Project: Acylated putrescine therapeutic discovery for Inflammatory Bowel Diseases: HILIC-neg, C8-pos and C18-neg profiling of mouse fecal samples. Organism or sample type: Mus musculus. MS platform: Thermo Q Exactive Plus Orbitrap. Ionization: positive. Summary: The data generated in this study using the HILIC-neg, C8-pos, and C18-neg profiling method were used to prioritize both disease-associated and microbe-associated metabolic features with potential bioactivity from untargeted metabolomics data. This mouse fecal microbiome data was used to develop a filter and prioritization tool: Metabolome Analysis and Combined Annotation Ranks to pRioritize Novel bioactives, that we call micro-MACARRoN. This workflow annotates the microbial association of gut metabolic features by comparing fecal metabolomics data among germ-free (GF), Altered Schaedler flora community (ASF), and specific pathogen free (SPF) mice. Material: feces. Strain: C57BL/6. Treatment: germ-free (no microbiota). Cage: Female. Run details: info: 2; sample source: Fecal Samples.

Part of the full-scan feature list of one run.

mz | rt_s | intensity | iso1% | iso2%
449.154 | 32 | 9.2e5 | - | -
238.067 | 32 | 3.4e5 | - | -
275.125 | 34 | 2.4e5 | 13 | -
251.160 | 34 | 6.8e5 | 11 | -
297.107 | 34 | 6.3e5 | 12 | -
274.140 | 34 | 5.2e5 | 12 | -
294.167 | 34 | 3.3e5 | 14 | -
364.121 | 34 | 8.7e5 | 13 | -
415.151 | 34 | 3.9e5 | 19 | -
357.250 | 34 | 4.9e5 | - | -
364.100 | 34 | 4.5e5 | - | -
381.148 | 34 | 4.1e5 | - | -
626.241 | 34 | 3.4e5 | 30 | -
329.131 | 34 | 3.0e5 | - | -
346.090 | 35 | 7.3e5 | - | -
319.150 | 35 | 7.2e5 | - | -
303.155 | 35 | 6.7e5 | 14 | -
333.166 | 35 | 6.1e5 | 15 | -
319.162 | 35 | 5.7e5 | - | -
262.069 | 35 | 3.8e5 | - | -
399.156 | 35 | 3.1e5 | - | -
492.169 | 35 | 3.0e5 | - | -
318.116 | 35 | 2.5e5 | - | -
236.079 | 35 | 2.4e5 | - | -
395.179 | 35 | 2.3e5 | - | -
244.140 | 35 | 8.7e5 | 9 | -
332.131 | 35 | 5.2e5 | 12 | -
373.197 | 35 | 5.0e5 | 19 | -
252.045 | 35 | 4.6e5 | - | -
309.166 | 35 | 4.6e5 | 13 | -
363.176 | 35 | 3.0e5 | - | -
225.132 | 35 | 2.8e5 | - | -
300.105 | 35 | 2.6e5 | - | -
351.160 | 35 | 2.5e5 | - | -
287.160 | 35 | 2.3e5 | - | -
705.185 | 35 | 2.3e5 | - | -
595.146 | 35 | 1.1e6 | 19 | -
282.120 | 35 | 7.8e5 | 10 | -
299.121 | 35 | 7.6e5 | - | -
225.124 | 35 | 6.9e5 | 15 | -
